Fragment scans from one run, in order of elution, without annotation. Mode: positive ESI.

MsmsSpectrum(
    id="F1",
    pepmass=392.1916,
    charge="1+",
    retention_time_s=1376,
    mz=np.array([100.044, 105.066, 125.080, 133.080, 156.972, 174.009, 191.012, 221.034, 227.816, 236.895]),
    intensity=np.array([100, 20, 25, 12, 42, 14, 57, 22, 17, 23])
)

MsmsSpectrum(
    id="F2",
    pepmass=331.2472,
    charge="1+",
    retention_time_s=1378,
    mz=np.array([105.066, 108.083, 109.103, 111.077, 119.083, 131.088, 142.076, 148.114, 175.149, 198.927]),
    intensity=np.array([65, 74, 34, 39, 100, 36, 54, 39, 36, 37])
)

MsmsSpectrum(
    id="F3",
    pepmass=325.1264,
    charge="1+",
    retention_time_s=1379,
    mz=np.array([116.975, 122.071, 126.925, 145.070, 194.876, 202.912, 204.888, 216.934, 220.923, 222.863]),
    intensity=np.array([31, 100, 43, 14, 29, 27, 36, 12, 22, 19])
)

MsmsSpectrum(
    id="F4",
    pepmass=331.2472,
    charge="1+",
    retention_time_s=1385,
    mz=np.array([101.055, 102.991, 105.076, 107.084, 109.102, 121.099, 132.090, 133.103, 157.921, 183.849]),
    intensity=np.array([36, 28, 20, 100, 20, 92, 23, 64, 31, 21])
)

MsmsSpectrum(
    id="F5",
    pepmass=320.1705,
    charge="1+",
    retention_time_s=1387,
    mz=np.array([100.046, 123.056, 141.061, 143.036, 153.055, 162.925, 166.947, 172.072, 173.028, 202.909]),
    intensity=np.array([100, 12, 16, 20, 13, 23, 17, 9, 10, 11])
)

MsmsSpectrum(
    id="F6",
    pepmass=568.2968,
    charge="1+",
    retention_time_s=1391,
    mz=np.array([100.047, 101.048, 245.310, 268.061, 291.186, 292.072, 292.997, 296.181, 317.975, 398.267]),
    intensity=np.array([100, 31, 15, 12, 8, 17, 8, 26, 11, 11])
)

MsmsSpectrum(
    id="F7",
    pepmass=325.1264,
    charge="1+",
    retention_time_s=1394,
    mz=np.array([125.899, 140.914, 165.069, 174.910, 178.932, 180.968, 194.953, 201.859, 202.912, 214.861]),
    intensity=np.array([26, 74, 77, 23, 38, 82, 29, 76, 100, 36])
)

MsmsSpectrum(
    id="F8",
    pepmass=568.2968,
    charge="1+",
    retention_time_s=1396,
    mz=np.array([100.048, 100.902, 101.047, 143.065, 193.106, 219.039, 251.098, 360.852, 416.839, 493.176]),
    intensity=np.array([100, 9, 15, 11, 14, 22, 13, 6, 12, 6])
)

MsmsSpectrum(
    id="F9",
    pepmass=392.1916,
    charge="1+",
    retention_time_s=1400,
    mz=np.array([100.047, 136.069, 149.124, 156.949, 163.017, 175.106, 200.142, 224.898, 230.871, 236.839]),
    intensity=np.array([64, 31, 19, 34, 29, 22, 48, 100, 51, 68])
)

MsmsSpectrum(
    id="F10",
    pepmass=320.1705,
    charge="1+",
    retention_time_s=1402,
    mz=np.array([100.046, 100.076, 101.052, 114.996, 139.003, 158.869, 171.054, 202.904, 220.918, 287.816]),
    intensity=np.array([100, 20, 38, 44, 33, 32, 24, 29, 34, 17])
)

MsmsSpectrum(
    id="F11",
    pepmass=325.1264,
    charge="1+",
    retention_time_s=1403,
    mz=np.array([125.964, 140.960, 145.860, 147.116, 160.892, 165.877, 192.919, 194.869, 202.910, 264.883]),
    intensity=np.array([35, 15, 11, 32, 14, 40, 15, 16, 100, 15])
)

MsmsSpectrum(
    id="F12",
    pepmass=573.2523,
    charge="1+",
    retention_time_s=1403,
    mz=np.array([140.073, 143.068, 245.080, 275.115, 343.138, 344.161, 501.223, 502.238, 570.956, 573.249]),
    intensity=np.array([5, 3, 9, 4, 27, 6, 22, 4, 4, 100])
)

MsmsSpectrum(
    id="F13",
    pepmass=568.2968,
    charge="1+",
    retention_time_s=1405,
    mz=np.array([100.047, 102.051, 116.076, 117.056, 143.082, 178.092, 204.135, 365.212, 426.130, 466.199]),
    intensity=np.array([100, 5, 7, 6, 4, 19, 5, 11, 7, 5])
)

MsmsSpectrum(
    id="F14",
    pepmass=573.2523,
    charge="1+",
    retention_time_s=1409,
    mz=np.array([143.119, 153.054, 255.083, 325.118, 343.132, 344.144, 429.173, 498.310, 501.221, 573.249]),
    intensity=np.array([7, 8, 6, 6, 24, 8, 7, 7, 15, 100])
)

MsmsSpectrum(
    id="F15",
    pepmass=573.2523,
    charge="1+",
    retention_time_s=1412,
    mz=np.array([253.099, 269.195, 271.110, 343.136, 344.133, 383.174, 485.203, 501.229, 502.229, 573.251]),
    intensity=np.array([5, 4, 5, 33, 13, 4, 4, 22, 6, 100])
)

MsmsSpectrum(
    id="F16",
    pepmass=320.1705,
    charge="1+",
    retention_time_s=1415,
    mz=np.array([100.047, 126.022, 138.111, 150.834, 184.897, 188.905, 190.917, 202.908, 205.992, 299.120]),
    intensity=np.array([100, 13, 14, 18, 16, 22, 15, 75, 25, 15])
)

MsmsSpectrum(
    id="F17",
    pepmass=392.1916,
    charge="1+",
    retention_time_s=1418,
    mz=np.array([100.042, 117.049, 139.116, 164.078, 176.951, 194.099, 201.090, 214.114, 320.812, 340.853]),
    intensity=np.array([100, 17, 14, 16, 12, 17, 10, 11, 17, 23])
)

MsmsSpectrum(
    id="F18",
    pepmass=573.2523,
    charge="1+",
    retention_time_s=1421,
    mz=np.array([100.049, 253.101, 271.112, 325.127, 343.136, 344.148, 485.199, 501.230, 502.229, 573.257]),
    intensity=np.array([5, 3, 6, 5, 39, 9, 3, 15, 5, 100])
)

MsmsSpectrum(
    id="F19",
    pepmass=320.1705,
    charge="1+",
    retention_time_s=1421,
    mz=np.array([100.046, 131.086, 133.022, 147.082, 153.031, 171.066, 202.903, 204.947, 245.168, 299.066]),
    intensity=np.array([100, 34, 57, 19, 20, 55, 31, 23, 28, 18])
)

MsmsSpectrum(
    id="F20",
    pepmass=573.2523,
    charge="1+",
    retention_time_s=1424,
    mz=np.array([271.113, 325.131, 343.133, 344.142, 413.185, 485.190, 486.214, 501.230, 502.222, 573.250]),
    intensity=np.array([4, 3, 33, 9, 2, 3, 3, 13, 2, 100])
)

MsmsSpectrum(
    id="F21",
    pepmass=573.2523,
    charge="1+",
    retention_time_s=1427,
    mz=np.array([101.057, 140.069, 325.126, 343.135, 344.137, 413.163, 501.229, 502.232, 555.192, 573.250]),
    intensity=np.array([3, 3, 4, 35, 7, 3, 12, 7, 3, 100])
)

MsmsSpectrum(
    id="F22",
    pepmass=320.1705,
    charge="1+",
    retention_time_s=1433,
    mz=np.array([100.045, 125.056, 140.945, 147.042, 171.063, 172.063, 177.116, 182.091, 188.073, 202.905]),
    intensity=np.array([100, 24, 14, 46, 30, 39, 27, 15, 23, 64])
)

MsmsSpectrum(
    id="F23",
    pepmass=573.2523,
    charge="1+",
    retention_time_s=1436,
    mz=np.array([271.111, 325.123, 326.756, 343.136, 344.140, 345.143, 486.176, 501.230, 502.227, 573.250]),
    intensity=np.array([5, 4, 1, 28, 1, 2, 1, 7, 3, 100])
)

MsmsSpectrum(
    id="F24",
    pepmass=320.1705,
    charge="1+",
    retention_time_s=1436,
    mz=np.array([100.047, 106.069, 126.062, 133.101, 136.926, 147.083, 158.923, 160.916, 172.913, 198.917]),
    intensity=np.array([100, 71, 31, 42, 35, 13, 14, 38, 24, 13])
)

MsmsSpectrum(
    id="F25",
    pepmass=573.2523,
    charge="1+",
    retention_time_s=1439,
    mz=np.array([100.042, 271.120, 272.109, 299.098, 343.135, 344.135, 345.281, 501.233, 502.235, 573.250]),
    intensity=np.array([2, 4, 3, 2, 26, 2, 2, 7, 6, 100])
)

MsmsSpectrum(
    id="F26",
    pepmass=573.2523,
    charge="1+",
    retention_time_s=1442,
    mz=np.array([253.094, 271.108, 325.122, 343.135, 344.129, 485.199, 501.229, 502.234, 503.206, 573.250]),
    intensity=np.array([3, 3, 5, 45, 4, 4, 22, 6, 2, 100])
)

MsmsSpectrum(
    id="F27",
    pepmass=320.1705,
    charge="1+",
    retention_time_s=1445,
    mz=np.array([100.047, 101.043, 110.098, 121.094, 129.904, 158.072, 172.863, 188.920, 202.895, 205.037]),
    intensity=np.array([100, 49, 39, 38, 32, 39, 40, 21, 38, 33])
)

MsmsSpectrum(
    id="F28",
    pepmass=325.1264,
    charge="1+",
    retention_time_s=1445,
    mz=np.array([108.967, 121.063, 164.064, 177.887, 189.011, 197.088, 202.902, 219.942, 221.929, 223.924]),
    intensity=np.array([22, 25, 29, 12, 61, 23, 100, 13, 27, 11])
)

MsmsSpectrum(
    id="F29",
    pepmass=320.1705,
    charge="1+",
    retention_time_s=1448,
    mz=np.array([100.048, 108.036, 110.969, 121.085, 142.077, 152.947, 153.118, 171.056, 184.922, 213.070]),
    intensity=np.array([78, 37, 70, 71, 24, 30, 100, 61, 33, 34])
)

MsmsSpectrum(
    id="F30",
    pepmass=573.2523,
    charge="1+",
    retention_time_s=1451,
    mz=np.array([253.102, 271.120, 289.117, 343.138, 344.136, 429.211, 430.162, 501.223, 502.227, 573.248]),
    intensity=np.array([4, 2, 2, 20, 7, 2, 1, 9, 3, 100])
)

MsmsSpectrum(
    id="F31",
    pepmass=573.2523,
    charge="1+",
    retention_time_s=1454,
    mz=np.array([265.068, 271.118, 343.137, 344.137, 429.211, 486.206, 501.071, 501.226, 502.249, 573.250]),
    intensity=np.array([2, 4, 26, 3, 2, 1, 1, 18, 3, 100])
)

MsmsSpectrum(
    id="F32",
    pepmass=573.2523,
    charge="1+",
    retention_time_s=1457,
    mz=np.array([271.107, 332.851, 343.134, 344.137, 399.732, 413.185, 485.195, 501.229, 502.218, 573.253]),
    intensity=np.array([4, 2, 35, 7, 2, 2, 2, 18, 4, 100])
)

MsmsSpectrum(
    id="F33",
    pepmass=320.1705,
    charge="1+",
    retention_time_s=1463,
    mz=np.array([100.051, 107.085, 125.059, 136.924, 140.036, 151.009, 196.856, 212.856, 215.050, 262.875]),
    intensity=np.array([100, 30, 64, 24, 34, 47, 40, 62, 40, 50])
)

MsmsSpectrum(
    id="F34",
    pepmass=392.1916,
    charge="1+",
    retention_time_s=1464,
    mz=np.array([100.045, 100.072, 136.064, 154.056, 174.866, 212.109, 215.106, 228.913, 233.046, 292.851]),
    intensity=np.array([100, 26, 38, 26, 28, 46, 28, 22, 40, 28])
)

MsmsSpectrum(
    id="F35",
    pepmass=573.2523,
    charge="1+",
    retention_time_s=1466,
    mz=np.array([253.100, 271.115, 325.121, 343.135, 344.141, 433.726, 485.202, 501.229, 502.230, 573.248]),
    intensity=np.array([2, 6, 3, 32, 8, 2, 2, 12, 4, 100])
)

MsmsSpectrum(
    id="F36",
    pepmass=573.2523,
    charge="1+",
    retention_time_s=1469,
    mz=np.array([271.111, 325.125, 343.133, 344.140, 385.211, 413.168, 485.190, 501.234, 502.232, 573.250]),
    intensity=np.array([5, 2, 30, 8, 2, 3, 4, 9, 5, 100])
)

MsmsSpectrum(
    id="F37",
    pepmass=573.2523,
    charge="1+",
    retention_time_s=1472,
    mz=np.array([100.049, 271.126, 290.054, 325.127, 343.137, 344.140, 457.195, 485.200, 501.226, 573.250]),
    intensity=np.array([1, 4, 3, 2, 45, 7, 3, 4, 19, 100])
)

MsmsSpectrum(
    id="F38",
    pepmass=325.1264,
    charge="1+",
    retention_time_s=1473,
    mz=np.array([106.965, 119.047, 137.960, 146.941, 196.841, 197.008, 202.908, 204.909, 208.086, 262.882]),
    intensity=np.array([15, 13, 16, 11, 100, 8, 21, 17, 28, 17])
)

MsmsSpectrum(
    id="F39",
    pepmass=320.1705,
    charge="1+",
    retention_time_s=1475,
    mz=np.array([100.050, 100.094, 123.078, 134.094, 139.090, 144.917, 145.019, 188.920, 202.902, 202.927]),
    intensity=np.array([100, 16, 18, 31, 15, 11, 16, 52, 24, 17])
)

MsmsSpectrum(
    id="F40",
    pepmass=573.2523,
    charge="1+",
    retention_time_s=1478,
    mz=np.array([253.099, 271.117, 272.124, 325.125, 343.135, 344.131, 485.207, 501.226, 502.239, 573.251]),
    intensity=np.array([1, 1, 2, 2, 28, 3, 2, 8, 2, 100])
)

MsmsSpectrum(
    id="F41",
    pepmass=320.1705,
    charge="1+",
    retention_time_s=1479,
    mz=np.array([100.046, 102.978, 129.906, 140.946, 144.935, 158.066, 202.023, 202.907, 209.115, 267.129]),
    intensity=np.array([100, 18, 51, 17, 22, 13, 16, 48, 19, 23])
)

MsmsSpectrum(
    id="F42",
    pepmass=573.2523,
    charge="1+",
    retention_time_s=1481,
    mz=np.array([209.085, 271.116, 325.129, 343.135, 344.140, 457.189, 485.201, 501.230, 502.244, 573.250]),
    intensity=np.array([2, 5, 4, 40, 10, 3, 3, 14, 5, 100])
)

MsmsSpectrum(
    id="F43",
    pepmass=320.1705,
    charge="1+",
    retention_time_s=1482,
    mz=np.array([100.046, 101.056, 109.103, 202.907, 214.097, 215.858, 224.098, 236.884, 262.887, 276.139]),
    intensity=np.array([100, 51, 46, 14, 11, 28, 15, 10, 10, 43])
)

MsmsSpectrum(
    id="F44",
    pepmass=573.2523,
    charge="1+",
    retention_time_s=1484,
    mz=np.array([100.047, 253.100, 268.051, 271.118, 272.117, 343.136, 344.139, 501.227, 502.240, 573.250]),
    intensity=np.array([1, 1, 1, 4, 2, 31, 6, 13, 3, 100])
)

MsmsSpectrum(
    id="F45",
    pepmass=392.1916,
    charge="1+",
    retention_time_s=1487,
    mz=np.array([100.046, 107.056, 160.884, 162.087, 189.977, 206.935, 230.131, 239.095, 284.874, 323.141]),
    intensity=np.array([100, 66, 20, 16, 15, 55, 20, 13, 25, 15])
)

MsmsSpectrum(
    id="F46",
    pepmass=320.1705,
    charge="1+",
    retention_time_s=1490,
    mz=np.array([100.048, 101.018, 125.056, 125.121, 132.076, 140.955, 156.954, 162.837, 178.079, 202.914]),
    intensity=np.array([100, 7, 26, 5, 7, 19, 9, 12, 26, 23])
)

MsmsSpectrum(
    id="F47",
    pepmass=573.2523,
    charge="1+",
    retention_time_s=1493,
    mz=np.array([196.065, 271.115, 325.126, 343.136, 344.144, 457.197, 485.214, 501.228, 502.228, 573.251]),
    intensity=np.array([2, 8, 2, 29, 5, 2, 4, 19, 5, 100])
)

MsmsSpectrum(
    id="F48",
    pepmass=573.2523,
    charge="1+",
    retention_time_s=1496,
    mz=np.array([154.061, 271.114, 325.132, 343.135, 344.140, 485.197, 501.228, 502.250, 503.235, 573.250]),
    intensity=np.array([3, 5, 3, 35, 10, 2, 14, 4, 5, 100])
)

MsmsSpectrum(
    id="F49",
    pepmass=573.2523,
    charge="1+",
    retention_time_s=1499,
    mz=np.array([271.112, 297.015, 299.131, 343.138, 344.077, 344.140, 345.139, 413.176, 501.228, 573.249]),
    intensity=np.array([6, 2, 3, 30, 2, 5, 4, 2, 12, 100])
)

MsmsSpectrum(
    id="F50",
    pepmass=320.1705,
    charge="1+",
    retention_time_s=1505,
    mz=np.array([100.047, 129.063, 143.031, 153.909, 162.903, 170.964, 183.113, 202.920, 220.916, 256.829]),
    intensity=np.array([100, 28, 61, 41, 44, 28, 25, 12, 16, 47])
)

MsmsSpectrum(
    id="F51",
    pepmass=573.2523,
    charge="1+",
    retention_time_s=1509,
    mz=np.array([271.117, 340.920, 343.138, 344.144, 485.208, 486.197, 501.225, 502.236, 503.240, 573.254]),
    intensity=np.array([9, 2, 40, 7, 2, 2, 21, 3, 3, 100])
)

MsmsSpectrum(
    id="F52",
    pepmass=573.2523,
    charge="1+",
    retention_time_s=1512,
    mz=np.array([100.045, 120.087, 188.020, 271.113, 343.134, 344.132, 485.203, 501.234, 502.230, 573.251]),
    intensity=np.array([3, 3, 3, 9, 36, 7, 3, 9, 5, 100])
)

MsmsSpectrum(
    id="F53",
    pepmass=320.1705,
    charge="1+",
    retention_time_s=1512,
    mz=np.array([100.048, 100.111, 101.045, 120.041, 133.078, 146.982, 175.069, 184.894, 202.895, 306.877]),
    intensity=np.array([100, 5, 6, 16, 17, 7, 10, 16, 8, 21])
)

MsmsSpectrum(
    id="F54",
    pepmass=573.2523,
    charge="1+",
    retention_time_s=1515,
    mz=np.array([195.099, 271.117, 343.134, 344.141, 406.697, 457.192, 485.192, 501.233, 502.232, 573.252]),
    intensity=np.array([3, 2, 27, 11, 3, 3, 3, 12, 11, 100])
)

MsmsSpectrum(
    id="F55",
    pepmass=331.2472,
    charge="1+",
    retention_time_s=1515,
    mz=np.array([105.069, 111.081, 113.897, 117.070, 119.083, 128.063, 135.115, 143.086, 147.114, 202.944]),
    intensity=np.array([100, 22, 13, 15, 71, 13, 24, 17, 22, 15])
)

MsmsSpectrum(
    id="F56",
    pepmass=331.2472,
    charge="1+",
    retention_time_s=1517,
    mz=np.array([105.072, 109.100, 117.071, 119.088, 121.099, 129.065, 131.083, 152.905, 162.092, 226.901]),
    intensity=np.array([100, 39, 27, 57, 46, 28, 57, 53, 58, 24])
)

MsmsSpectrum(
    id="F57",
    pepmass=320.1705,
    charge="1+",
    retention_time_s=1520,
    mz=np.array([100.050, 100.090, 101.055, 147.984, 154.964, 175.045, 175.932, 198.126, 236.061, 242.111]),
    intensity=np.array([100, 10, 31, 14, 26, 39, 14, 23, 22, 14])
)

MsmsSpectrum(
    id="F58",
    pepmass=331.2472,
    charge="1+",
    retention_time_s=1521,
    mz=np.array([105.069, 106.072, 107.086, 108.965, 109.069, 117.068, 119.087, 120.083, 145.095, 161.129]),
    intensity=np.array([62, 34, 100, 81, 32, 66, 41, 53, 38, 66])
)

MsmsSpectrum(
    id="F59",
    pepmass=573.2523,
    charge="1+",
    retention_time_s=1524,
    mz=np.array([152.034, 253.102, 271.110, 325.112, 343.137, 344.129, 413.112, 501.229, 502.231, 573.251]),
    intensity=np.array([3, 3, 10, 3, 34, 5, 2, 16, 3, 100])
)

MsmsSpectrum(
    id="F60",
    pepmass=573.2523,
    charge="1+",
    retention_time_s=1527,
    mz=np.array([188.914, 271.119, 276.918, 343.135, 344.137, 485.205, 501.231, 502.229, 570.899, 573.251]),
    intensity=np.array([4, 5, 2, 62, 10, 3, 19, 4, 3, 100])
)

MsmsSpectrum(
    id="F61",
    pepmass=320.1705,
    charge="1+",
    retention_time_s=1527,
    mz=np.array([100.046, 101.002, 110.092, 114.947, 125.053, 157.048, 159.113, 175.109, 188.052, 202.908]),
    intensity=np.array([100, 25, 27, 30, 24, 24, 25, 20, 34, 44])
)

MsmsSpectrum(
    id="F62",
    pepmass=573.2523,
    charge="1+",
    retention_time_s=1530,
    mz=np.array([153.059, 271.116, 272.125, 325.123, 343.136, 344.135, 413.181, 501.224, 502.230, 573.254]),
    intensity=np.array([2, 4, 2, 2, 29, 12, 2, 14, 5, 100])
)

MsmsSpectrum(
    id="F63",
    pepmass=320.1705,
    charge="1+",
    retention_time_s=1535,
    mz=np.array([100.047, 101.044, 125.064, 144.916, 144.945, 147.035, 153.898, 172.856, 204.005, 217.037]),
    intensity=np.array([100, 20, 31, 20, 7, 8, 19, 12, 11, 9])
)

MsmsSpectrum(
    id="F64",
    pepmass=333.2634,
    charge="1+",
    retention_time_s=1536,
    mz=np.array([105.072, 107.084, 109.101, 110.105, 119.090, 121.061, 131.084, 133.102, 176.882, 214.852]),
    intensity=np.array([27, 60, 72, 26, 26, 71, 100, 26, 28, 23])
)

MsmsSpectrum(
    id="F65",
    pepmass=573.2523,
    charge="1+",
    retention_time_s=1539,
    mz=np.array([159.119, 183.073, 209.076, 271.114, 343.138, 344.137, 345.144, 501.229, 502.234, 573.248]),
    intensity=np.array([3, 3, 3, 9, 32, 9, 3, 26, 7, 100])
)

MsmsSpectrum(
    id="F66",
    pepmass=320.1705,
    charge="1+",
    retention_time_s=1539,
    mz=np.array([100.047, 101.935, 111.039, 125.059, 130.960, 151.017, 151.062, 162.901, 202.903, 226.013]),
    intensity=np.array([100, 17, 20, 19, 28, 27, 6, 7, 28, 7])
)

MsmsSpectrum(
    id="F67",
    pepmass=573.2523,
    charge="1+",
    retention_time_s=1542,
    mz=np.array([127.073, 145.067, 271.118, 272.109, 343.139, 485.202, 486.148, 501.227, 502.214, 573.251]),
    intensity=np.array([3, 4, 7, 4, 31, 3, 3, 13, 3, 100])
)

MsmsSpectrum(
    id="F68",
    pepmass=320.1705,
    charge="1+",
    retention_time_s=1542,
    mz=np.array([100.046, 101.046, 108.084, 114.944, 133.064, 133.093, 141.066, 186.939, 188.812, 231.014]),
    intensity=np.array([100, 43, 16, 18, 22, 17, 19, 22, 32, 18])
)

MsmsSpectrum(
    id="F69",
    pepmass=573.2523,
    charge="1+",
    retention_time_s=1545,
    mz=np.array([271.113, 274.100, 342.117, 343.135, 344.144, 485.193, 501.229, 501.779, 502.237, 573.250]),
    intensity=np.array([7, 2, 2, 38, 7, 4, 21, 1, 3, 100])
)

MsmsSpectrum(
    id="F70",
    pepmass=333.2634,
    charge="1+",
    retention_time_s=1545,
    mz=np.array([100.997, 105.068, 107.081, 108.993, 109.100, 114.052, 121.097, 137.128, 144.917, 188.896]),
    intensity=np.array([23, 100, 59, 35, 57, 21, 40, 40, 53, 43])
)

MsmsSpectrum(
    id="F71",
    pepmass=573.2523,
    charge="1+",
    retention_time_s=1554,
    mz=np.array([253.099, 271.113, 343.137, 344.140, 345.137, 485.202, 486.192, 501.229, 502.232, 573.252]),
    intensity=np.array([4, 9, 33, 7, 3, 4, 4, 24, 5, 100])
)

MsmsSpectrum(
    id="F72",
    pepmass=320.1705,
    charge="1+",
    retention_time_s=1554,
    mz=np.array([100.042, 109.102, 110.103, 119.082, 122.949, 132.918, 140.950, 184.900, 221.873, 257.852]),
    intensity=np.array([82, 100, 15, 58, 24, 31, 31, 44, 44, 15])
)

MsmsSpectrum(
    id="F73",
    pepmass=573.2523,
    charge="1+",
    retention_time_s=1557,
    mz=np.array([111.035, 271.123, 343.135, 344.145, 429.197, 441.067, 485.196, 501.229, 502.232, 573.250]),
    intensity=np.array([3, 3, 33, 7, 2, 2, 7, 19, 10, 100])
)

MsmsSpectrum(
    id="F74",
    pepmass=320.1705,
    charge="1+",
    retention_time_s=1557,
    mz=np.array([100.048, 101.049, 105.068, 126.070, 128.944, 137.066, 143.033, 147.078, 173.174, 202.911]),
    intensity=np.array([100, 20, 16, 19, 16, 11, 11, 58, 9, 18])
)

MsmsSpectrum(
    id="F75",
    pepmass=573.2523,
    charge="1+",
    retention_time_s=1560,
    mz=np.array([253.107, 271.119, 320.143, 343.133, 344.139, 414.174, 485.210, 501.234, 502.239, 573.252]),
    intensity=np.array([5, 5, 3, 31, 8, 3, 2, 17, 10, 100])
)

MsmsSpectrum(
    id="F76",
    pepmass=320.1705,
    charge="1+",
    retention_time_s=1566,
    mz=np.array([100.049, 105.070, 112.904, 117.051, 125.061, 138.961, 140.072, 140.948, 184.899, 188.908]),
    intensity=np.array([100, 43, 30, 35, 27, 30, 31, 29, 33, 31])
)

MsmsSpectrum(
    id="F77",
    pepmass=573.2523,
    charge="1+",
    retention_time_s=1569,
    mz=np.array([271.115, 272.113, 325.171, 343.138, 344.141, 439.782, 486.200, 501.231, 502.239, 573.250]),
    intensity=np.array([7, 3, 3, 34, 6, 3, 4, 19, 3, 100])
)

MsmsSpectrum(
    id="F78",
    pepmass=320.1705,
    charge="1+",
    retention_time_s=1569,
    mz=np.array([100.047, 122.939, 135.024, 140.953, 145.097, 147.108, 148.043, 198.917, 202.905, 240.842]),
    intensity=np.array([59, 16, 50, 45, 14, 16, 31, 26, 100, 15])
)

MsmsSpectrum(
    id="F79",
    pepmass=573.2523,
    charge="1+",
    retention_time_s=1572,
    mz=np.array([117.052, 271.116, 272.116, 343.133, 344.138, 360.043, 391.087, 486.193, 501.220, 573.249]),
    intensity=np.array([4, 6, 3, 33, 9, 2, 3, 2, 12, 100])
)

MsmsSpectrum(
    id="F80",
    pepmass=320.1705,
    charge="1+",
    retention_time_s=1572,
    mz=np.array([100.042, 101.063, 119.048, 125.050, 126.950, 130.927, 133.019, 142.917, 197.844, 202.906]),
    intensity=np.array([100, 14, 62, 19, 22, 10, 23, 17, 25, 34])
)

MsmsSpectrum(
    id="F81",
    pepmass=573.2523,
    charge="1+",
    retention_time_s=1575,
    mz=np.array([271.110, 272.114, 291.175, 343.136, 344.133, 429.204, 457.209, 501.230, 502.234, 573.250]),
    intensity=np.array([14, 3, 3, 31, 7, 3, 4, 15, 6, 100])
)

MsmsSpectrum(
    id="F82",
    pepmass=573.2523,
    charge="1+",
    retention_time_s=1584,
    mz=np.array([143.072, 171.061, 271.126, 289.119, 343.135, 344.134, 501.232, 502.228, 503.236, 573.249]),
    intensity=np.array([3, 5, 4, 2, 49, 4, 17, 8, 2, 100])
)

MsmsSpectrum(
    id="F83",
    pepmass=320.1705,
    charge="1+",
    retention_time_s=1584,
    mz=np.array([100.049, 101.054, 103.049, 109.061, 128.946, 129.051, 130.862, 140.950, 170.078, 172.863]),
    intensity=np.array([100, 29, 19, 8, 11, 30, 19, 11, 36, 14])
)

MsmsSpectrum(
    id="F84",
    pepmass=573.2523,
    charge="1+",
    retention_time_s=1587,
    mz=np.array([182.048, 190.048, 271.113, 273.140, 325.125, 343.136, 344.136, 501.231, 503.243, 573.251]),
    intensity=np.array([4, 5, 4, 2, 4, 27, 5, 20, 4, 100])
)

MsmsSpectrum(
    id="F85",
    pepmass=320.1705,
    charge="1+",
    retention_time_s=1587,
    mz=np.array([100.049, 105.975, 122.948, 123.893, 124.951, 156.975, 171.066, 202.906, 238.880, 265.139]),
    intensity=np.array([100, 39, 15, 19, 22, 44, 52, 41, 41, 59])
)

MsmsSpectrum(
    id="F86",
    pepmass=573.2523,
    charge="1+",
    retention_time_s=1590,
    mz=np.array([253.093, 271.109, 272.116, 325.128, 339.053, 343.136, 501.227, 502.235, 503.227, 573.249]),
    intensity=np.array([3, 5, 4, 4, 3, 39, 15, 11, 3, 100])
)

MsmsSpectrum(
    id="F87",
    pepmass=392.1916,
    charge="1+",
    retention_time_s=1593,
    mz=np.array([100.046, 115.008, 121.097, 136.058, 137.096, 146.068, 186.134, 200.871, 207.116, 211.154]),
    intensity=np.array([100, 26, 49, 30, 22, 29, 15, 29, 42, 27])
)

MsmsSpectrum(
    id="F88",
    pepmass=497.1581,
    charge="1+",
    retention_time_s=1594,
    mz=np.array([100.048, 126.051, 140.064, 180.029, 191.141, 290.898, 314.861, 319.251, 334.130, 343.146]),
    intensity=np.array([57, 52, 31, 39, 40, 31, 71, 31, 100, 31])
)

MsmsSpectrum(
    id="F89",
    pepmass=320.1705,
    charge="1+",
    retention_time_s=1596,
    mz=np.array([100.046, 105.067, 111.037, 124.921, 137.068, 143.089, 146.062, 157.098, 158.913, 202.903]),
    intensity=np.array([100, 20, 13, 23, 21, 12, 27, 14, 11, 30])
)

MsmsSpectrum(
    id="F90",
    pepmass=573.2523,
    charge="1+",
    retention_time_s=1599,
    mz=np.array([271.111, 325.105, 327.171, 343.133, 344.131, 345.125, 385.181, 501.228, 502.234, 573.250]),
    intensity=np.array([3, 3, 3, 37, 4, 4, 3, 32, 7, 100])
)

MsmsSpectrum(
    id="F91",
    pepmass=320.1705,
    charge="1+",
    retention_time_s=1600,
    mz=np.array([100.048, 103.014, 109.025, 123.083, 124.961, 129.912, 160.949, 198.063, 202.895, 220.913]),
    intensity=np.array([100, 75, 19, 35, 21, 15, 33, 21, 80, 34])
)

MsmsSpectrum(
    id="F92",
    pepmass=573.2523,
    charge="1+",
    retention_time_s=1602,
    mz=np.array([222.014, 255.133, 271.113, 343.135, 344.137, 377.176, 399.209, 485.184, 501.225, 573.251]),
    intensity=np.array([3, 3, 6, 30, 5, 3, 3, 3, 12, 100])
)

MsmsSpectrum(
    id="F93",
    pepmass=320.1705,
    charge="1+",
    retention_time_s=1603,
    mz=np.array([100.047, 151.019, 164.946, 180.971, 198.837, 202.914, 213.859, 214.058, 218.034, 267.840]),
    intensity=np.array([100, 20, 16, 65, 15, 37, 26, 51, 9, 15])
)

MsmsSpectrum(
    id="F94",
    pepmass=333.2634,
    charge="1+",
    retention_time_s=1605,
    mz=np.array([105.069, 107.086, 109.103, 116.060, 121.099, 122.102, 131.084, 137.092, 147.121, 198.926]),
    intensity=np.array([36, 100, 68, 12, 74, 14, 19, 29, 24, 11])
)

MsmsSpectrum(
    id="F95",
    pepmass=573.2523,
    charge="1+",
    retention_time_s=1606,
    mz=np.array([245.053, 343.137, 344.146, 345.165, 475.203, 485.186, 501.233, 509.045, 530.101, 573.251]),
    intensity=np.array([2, 39, 7, 3, 2, 4, 5, 2, 2, 100])
)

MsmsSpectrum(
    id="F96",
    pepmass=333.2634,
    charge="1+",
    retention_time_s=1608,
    mz=np.array([105.070, 107.085, 109.100, 110.106, 119.086, 121.102, 129.072, 131.091, 135.122, 144.083]),
    intensity=np.array([24, 41, 100, 20, 54, 39, 23, 23, 19, 34])
)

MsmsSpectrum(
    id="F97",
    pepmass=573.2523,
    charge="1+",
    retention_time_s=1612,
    mz=np.array([100.046, 126.982, 235.082, 271.125, 325.129, 343.136, 344.139, 457.183, 501.228, 573.250]),
    intensity=np.array([4, 4, 3, 7, 4, 40, 4, 3, 10, 100])
)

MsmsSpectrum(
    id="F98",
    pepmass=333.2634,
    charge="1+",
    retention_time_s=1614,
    mz=np.array([105.070, 107.084, 108.088, 109.102, 111.079, 119.084, 121.103, 131.086, 133.098, 135.118]),
    intensity=np.array([42, 50, 21, 100, 23, 48, 32, 19, 26, 24])
)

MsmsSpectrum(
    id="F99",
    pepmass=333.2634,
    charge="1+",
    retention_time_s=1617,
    mz=np.array([105.070, 107.087, 108.085, 109.062, 109.101, 117.069, 119.085, 121.100, 133.100, 135.115]),
    intensity=np.array([100, 85, 17, 26, 95, 19, 23, 54, 15, 20])
)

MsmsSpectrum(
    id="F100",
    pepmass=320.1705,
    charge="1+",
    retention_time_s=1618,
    mz=np.array([100.045, 100.891, 109.096, 122.088, 140.963, 144.915, 182.102, 189.050, 220.924, 289.146]),
    intensity=np.array([100, 7, 23, 19, 12, 22, 22, 29, 20, 15])
)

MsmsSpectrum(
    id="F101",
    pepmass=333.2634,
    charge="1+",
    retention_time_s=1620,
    mz=np.array([101.058, 105.071, 107.085, 109.102, 111.080, 117.069, 119.085, 121.101, 131.086, 133.101]),
    intensity=np.array([13, 39, 61, 100, 15, 17, 39, 57, 38, 13])
)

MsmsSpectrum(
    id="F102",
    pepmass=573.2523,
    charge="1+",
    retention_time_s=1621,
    mz=np.array([111.035, 123.078, 253.112, 287.190, 343.130, 400.841, 501.234, 502.237, 503.235, 573.252]),
    intensity=np.array([4, 4, 5, 3, 38, 6, 13, 7, 4, 100])
)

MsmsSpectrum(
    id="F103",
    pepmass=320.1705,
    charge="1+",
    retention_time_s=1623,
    mz=np.array([100.046, 101.063, 123.072, 161.961, 172.051, 185.117, 195.076, 199.023, 220.904, 264.119]),
    intensity=np.array([100, 19, 18, 18, 21, 16, 49, 20, 27, 16])
)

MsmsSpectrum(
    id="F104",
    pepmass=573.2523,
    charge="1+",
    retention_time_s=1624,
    mz=np.array([123.041, 268.141, 271.108, 343.134, 344.141, 348.108, 485.196, 501.229, 502.237, 573.250]),
    intensity=np.array([4, 4, 12, 53, 4, 4, 3, 13, 5, 100])
)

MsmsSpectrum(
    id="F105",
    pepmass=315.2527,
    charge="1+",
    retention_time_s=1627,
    mz=np.array([107.086, 109.098, 121.058, 126.876, 134.891, 147.902, 153.067, 156.954, 196.892, 209.050]),
    intensity=np.array([66, 58, 70, 46, 43, 65, 100, 26, 26, 29])
)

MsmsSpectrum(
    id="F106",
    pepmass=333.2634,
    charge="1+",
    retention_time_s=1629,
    mz=np.array([105.069, 105.103, 107.083, 109.101, 111.078, 119.084, 121.100, 131.087, 147.114, 150.911]),
    intensity=np.array([53, 19, 64, 100, 13, 60, 13, 30, 13, 18])
)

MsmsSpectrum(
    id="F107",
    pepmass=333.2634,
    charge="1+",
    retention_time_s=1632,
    mz=np.array([105.070, 107.084, 109.100, 121.098, 133.100, 143.087, 145.099, 149.095, 196.136, 230.913]),
    intensity=np.array([68, 57, 100, 33, 44, 22, 41, 25, 22, 17])
)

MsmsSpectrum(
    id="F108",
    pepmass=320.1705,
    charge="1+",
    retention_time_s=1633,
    mz=np.array([100.046, 101.048, 120.969, 121.050, 162.088, 184.115, 200.926, 202.922, 206.914, 215.872]),
    intensity=np.array([100, 36, 15, 44, 18, 6, 6, 15, 6, 42])
)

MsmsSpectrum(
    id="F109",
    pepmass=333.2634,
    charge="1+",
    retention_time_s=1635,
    mz=np.array([105.068, 107.085, 109.069, 109.102, 117.069, 119.089, 121.101, 147.116, 163.105, 173.108]),
    intensity=np.array([56, 100, 35, 58, 43, 58, 35, 29, 31, 40])
)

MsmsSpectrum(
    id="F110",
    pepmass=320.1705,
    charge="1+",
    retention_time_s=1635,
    mz=np.array([100.049, 128.071, 133.067, 135.078, 144.880, 149.075, 172.124, 208.916, 214.865, 228.873]),
    intensity=np.array([100, 24, 23, 28, 40, 27, 45, 32, 34, 39])
)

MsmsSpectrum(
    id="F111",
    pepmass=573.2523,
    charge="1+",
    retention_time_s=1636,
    mz=np.array([161.081, 271.113, 299.105, 325.094, 343.136, 344.137, 393.846, 501.230, 502.246, 573.253]),
    intensity=np.array([4, 7, 4, 2, 24, 6, 2, 9, 4, 100])
)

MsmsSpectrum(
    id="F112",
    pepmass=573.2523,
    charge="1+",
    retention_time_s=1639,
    mz=np.array([129.095, 143.995, 241.120, 271.116, 343.132, 344.138, 485.198, 501.226, 556.314, 573.252]),
    intensity=np.array([3, 4, 3, 9, 35, 7, 5, 26, 4, 100])
)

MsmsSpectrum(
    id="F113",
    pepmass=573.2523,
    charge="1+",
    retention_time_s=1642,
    mz=np.array([125.022, 140.068, 253.103, 343.137, 344.141, 345.136, 403.001, 501.226, 502.226, 573.249]),
    intensity=np.array([4, 3, 4, 24, 10, 3, 3, 10, 5, 100])
)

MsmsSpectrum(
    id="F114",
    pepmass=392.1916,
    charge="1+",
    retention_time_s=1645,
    mz=np.array([100.049, 101.060, 114.088, 115.038, 127.014, 136.060, 175.050, 227.852, 247.097, 285.008]),
    intensity=np.array([100, 28, 58, 49, 11, 12, 26, 10, 20, 10])
)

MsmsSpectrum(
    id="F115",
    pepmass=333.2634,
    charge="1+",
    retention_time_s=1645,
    mz=np.array([107.082, 111.077, 128.936, 144.930, 152.945, 177.988, 182.924, 198.932, 206.036, 214.860]),
    intensity=np.array([74, 35, 17, 43, 100, 21, 23, 19, 21, 35])
)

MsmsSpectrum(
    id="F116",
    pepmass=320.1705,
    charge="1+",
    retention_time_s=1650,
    mz=np.array([100.049, 116.991, 128.867, 135.072, 147.079, 153.072, 156.882, 184.898, 193.904, 202.906]),
    intensity=np.array([100, 28, 50, 31, 41, 25, 33, 52, 65, 56])
)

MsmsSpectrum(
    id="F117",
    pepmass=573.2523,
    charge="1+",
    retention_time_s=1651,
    mz=np.array([271.108, 321.066, 343.136, 344.132, 362.832, 413.123, 485.204, 501.228, 502.237, 573.251]),
    intensity=np.array([6, 5, 51, 11, 4, 3, 3, 9, 5, 100])
)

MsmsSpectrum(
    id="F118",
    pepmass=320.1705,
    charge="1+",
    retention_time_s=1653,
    mz=np.array([100.042, 101.043, 101.093, 102.043, 125.061, 154.903, 184.894, 200.912, 200.948, 240.829]),
    intensity=np.array([100, 21, 8, 8, 23, 17, 23, 10, 7, 14])
)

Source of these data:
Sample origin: Homo sapiens
MS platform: 6530 QTOF
Material: liver microsomes
Time: 4 hours
Title: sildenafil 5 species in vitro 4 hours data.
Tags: sildeanfil, meatoblism, 5 speicis
